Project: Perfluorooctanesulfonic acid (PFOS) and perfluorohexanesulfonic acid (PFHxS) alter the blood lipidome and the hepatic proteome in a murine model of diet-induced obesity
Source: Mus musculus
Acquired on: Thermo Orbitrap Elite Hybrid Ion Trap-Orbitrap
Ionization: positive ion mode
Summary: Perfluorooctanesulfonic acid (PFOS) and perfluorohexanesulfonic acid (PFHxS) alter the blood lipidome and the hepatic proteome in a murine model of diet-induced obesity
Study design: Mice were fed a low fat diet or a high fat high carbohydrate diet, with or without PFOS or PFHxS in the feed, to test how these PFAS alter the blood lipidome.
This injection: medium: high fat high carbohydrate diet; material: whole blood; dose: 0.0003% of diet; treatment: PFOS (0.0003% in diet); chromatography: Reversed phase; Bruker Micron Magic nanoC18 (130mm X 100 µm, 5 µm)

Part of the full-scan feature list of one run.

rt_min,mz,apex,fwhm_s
33.82,361.235,9.4e2,14
33.82,375.246,9.0e2,16
33.82,364.230,9.0e2,20
33.82,507.102,8.3e2,15
33.82,557.172,8.2e2,10
33.82,405.293,7.4e2,7
33.84,386.308,1.4e3,99
33.84,383.241,1.4e3,16
33.84,419.046,1.1e3,7
33.84,364.267,1.0e3,67
33.84,494.047,9.7e2,18
33.84,354.149,9.7e2,16
33.84,363.246,8.7e2,16
33.88,358.048,3.2e3,48
33.88,643.045,1.4e3,60
33.88,469.012,1.3e3,13
33.88,353.049,1.1e3,80
33.88,368.298,1.0e3,120
33.88,356.298,9.2e2,57
33.91,400.324,2.4e3,82
33.95,483.100,4.7e3,15
33.95,362.024,4.5e3,170
33.95,353.146,4.0e3,22
33.95,427.037,3.8e3,19
33.95,507.126,3.3e3,10
33.95,433.047,3.3e3,57
33.95,493.046,3.2e3,45
33.95,383.156,2.6e3,23
33.95,517.082,2.6e3,10
33.95,417.016,2.5e3,266
33.95,363.022,1.7e3,192
33.95,569.045,9.8e2,60
33.95,382.044,9.8e2,73
33.95,531.117,8.7e2,36
33.95,396.106,7.2e2,21
34.00,425.215,5.5e3,161
34.00,365.106,2.5e3,209
34.00,353.251,1.5e3,271
34.00,352.218,1.5e3,157
34.00,357.281,1.3e3,91
